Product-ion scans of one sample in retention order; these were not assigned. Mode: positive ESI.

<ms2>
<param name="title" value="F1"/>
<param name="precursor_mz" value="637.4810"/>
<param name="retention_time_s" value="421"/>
<msms>
  <pt mz="177.090" intensity="2.5"/>
  <pt mz="369.240" intensity="76.1"/>
  <pt mz="370.244" intensity="17.2"/>
  <pt mz="371.255" intensity="6.3"/>
  <pt mz="621.478" intensity="4.5"/>
  <pt mz="634.462" intensity="4.7"/>
  <pt mz="635.483" intensity="10.3"/>
  <pt mz="637.481" intensity="100.0"/>
</msms>
</ms2>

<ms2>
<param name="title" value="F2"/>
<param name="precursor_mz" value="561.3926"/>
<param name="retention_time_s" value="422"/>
<msms>
  <pt mz="226.215" intensity="25.6"/>
  <pt mz="227.216" intensity="10.7"/>
  <pt mz="229.122" intensity="7.7"/>
  <pt mz="247.129" intensity="99.1"/>
  <pt mz="248.135" intensity="8.6"/>
  <pt mz="249.149" intensity="6.8"/>
  <pt mz="351.254" intensity="4.9"/>
  <pt mz="355.264" intensity="12.2"/>
  <pt mz="559.303" intensity="4.9"/>
  <pt mz="559.388" intensity="5.9"/>
  <pt mz="561.398" intensity="100.0"/>
</msms>
</ms2>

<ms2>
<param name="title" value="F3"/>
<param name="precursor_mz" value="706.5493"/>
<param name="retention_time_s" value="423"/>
<msms>
  <pt mz="329.246" intensity="5.2"/>
  <pt mz="333.276" intensity="6.6"/>
  <pt mz="355.260" intensity="3.1"/>
  <pt mz="359.297" intensity="3.6"/>
  <pt mz="369.241" intensity="15.5"/>
  <pt mz="370.245" intensity="32.1"/>
  <pt mz="371.248" intensity="19.8"/>
  <pt mz="372.253" intensity="4.2"/>
  <pt mz="395.202" intensity="3.1"/>
  <pt mz="637.480" intensity="5.3"/>
  <pt mz="702.514" intensity="4.9"/>
  <pt mz="703.520" intensity="100.0"/>
  <pt mz="704.523" intensity="29.1"/>
</msms>
</ms2>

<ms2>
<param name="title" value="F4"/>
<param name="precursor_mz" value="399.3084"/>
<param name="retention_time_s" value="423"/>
<msms>
  <pt mz="195.114" intensity="7.0"/>
  <pt mz="211.098" intensity="5.3"/>
  <pt mz="326.341" intensity="9.9"/>
  <pt mz="396.417" intensity="29.0"/>
  <pt mz="397.425" intensity="30.7"/>
  <pt mz="399.308" intensity="100.0"/>
</msms>
</ms2>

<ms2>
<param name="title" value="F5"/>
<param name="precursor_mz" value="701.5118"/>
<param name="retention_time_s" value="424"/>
<msms>
  <pt mz="355.261" intensity="3.1"/>
  <pt mz="369.240" intensity="62.2"/>
  <pt mz="370.244" intensity="15.6"/>
  <pt mz="371.246" intensity="1.9"/>
  <pt mz="601.422" intensity="2.4"/>
  <pt mz="701.512" intensity="100.0"/>
</msms>
</ms2>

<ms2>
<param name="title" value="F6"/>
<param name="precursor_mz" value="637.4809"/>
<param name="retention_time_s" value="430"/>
<msms>
  <pt mz="297.262" intensity="5.5"/>
  <pt mz="299.240" intensity="5.9"/>
  <pt mz="307.188" intensity="45.5"/>
  <pt mz="308.194" intensity="6.1"/>
  <pt mz="369.243" intensity="20.4"/>
  <pt mz="370.248" intensity="5.7"/>
  <pt mz="469.326" intensity="12.9"/>
  <pt mz="634.459" intensity="11.3"/>
  <pt mz="635.457" intensity="10.0"/>
  <pt mz="637.478" intensity="100.0"/>
</msms>
</ms2>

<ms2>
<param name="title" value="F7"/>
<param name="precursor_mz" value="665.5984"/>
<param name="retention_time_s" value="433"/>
<msms>
  <pt mz="360.326" intensity="85.4"/>
  <pt mz="361.329" intensity="19.9"/>
  <pt mz="377.353" intensity="100.0"/>
  <pt mz="378.354" intensity="29.0"/>
  <pt mz="379.361" intensity="4.7"/>
  <pt mz="663.467" intensity="7.7"/>
  <pt mz="665.599" intensity="16.6"/>
</msms>
</ms2>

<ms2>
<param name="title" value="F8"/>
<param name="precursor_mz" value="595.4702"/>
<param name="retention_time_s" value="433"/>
<msms>
  <pt mz="179.142" intensity="14.6"/>
  <pt mz="199.110" intensity="4.3"/>
  <pt mz="206.152" intensity="14.5"/>
  <pt mz="207.139" intensity="6.5"/>
  <pt mz="237.112" intensity="5.1"/>
  <pt mz="259.130" intensity="4.0"/>
  <pt mz="265.179" intensity="20.8"/>
  <pt mz="265.253" intensity="4.2"/>
  <pt mz="280.226" intensity="3.5"/>
  <pt mz="593.476" intensity="4.3"/>
  <pt mz="595.472" intensity="100.0"/>
</msms>
</ms2>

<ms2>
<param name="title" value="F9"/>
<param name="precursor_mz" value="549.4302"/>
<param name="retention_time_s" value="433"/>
<msms>
  <pt mz="177.163" intensity="20.0"/>
  <pt mz="195.172" intensity="21.5"/>
  <pt mz="235.170" intensity="100.0"/>
  <pt mz="236.175" intensity="29.3"/>
  <pt mz="546.400" intensity="68.8"/>
  <pt mz="547.324" intensity="16.7"/>
  <pt mz="547.378" intensity="46.0"/>
</msms>
</ms2>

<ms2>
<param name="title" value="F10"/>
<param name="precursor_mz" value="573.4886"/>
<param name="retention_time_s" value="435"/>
<msms>
  <pt mz="147.117" intensity="49.3"/>
  <pt mz="161.132" intensity="58.6"/>
  <pt mz="163.147" intensity="35.7"/>
  <pt mz="171.114" intensity="43.0"/>
  <pt mz="173.133" intensity="53.7"/>
  <pt mz="175.150" intensity="71.7"/>
  <pt mz="177.132" intensity="35.3"/>
  <pt mz="191.181" intensity="54.7"/>
  <pt mz="199.149" intensity="37.7"/>
  <pt mz="205.196" intensity="41.7"/>
  <pt mz="217.198" intensity="38.3"/>
  <pt mz="240.234" intensity="75.3"/>
  <pt mz="297.255" intensity="66.0"/>
  <pt mz="313.257" intensity="36.3"/>
  <pt mz="315.268" intensity="100.0"/>
  <pt mz="316.276" intensity="40.7"/>
  <pt mz="333.274" intensity="76.0"/>
  <pt mz="537.466" intensity="65.3"/>
  <pt mz="555.474" intensity="78.0"/>
  <pt mz="556.472" intensity="48.3"/>
  <pt mz="571.400" intensity="39.3"/>
  <pt mz="571.466" intensity="44.7"/>
</msms>
</ms2>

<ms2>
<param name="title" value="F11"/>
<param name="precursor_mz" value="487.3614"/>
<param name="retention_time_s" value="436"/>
<msms>
  <pt mz="269.269" intensity="3.6"/>
  <pt mz="487.361" intensity="100.0"/>
</msms>
</ms2>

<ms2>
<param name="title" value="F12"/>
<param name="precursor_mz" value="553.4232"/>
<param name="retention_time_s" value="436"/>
<msms>
  <pt mz="163.145" intensity="6.7"/>
  <pt mz="181.157" intensity="3.6"/>
  <pt mz="199.169" intensity="2.0"/>
  <pt mz="209.079" intensity="2.6"/>
  <pt mz="550.631" intensity="44.1"/>
  <pt mz="551.633" intensity="23.5"/>
  <pt mz="553.423" intensity="100.0"/>
</msms>
</ms2>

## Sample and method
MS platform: maXis
Run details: material: synthetic acyl ester mixture with fatty acid C22:4; run type: standard; method: LC-MS/MS, maXis Q-ToF, positive mode
Project: Synthetic mixtures of acyl esters
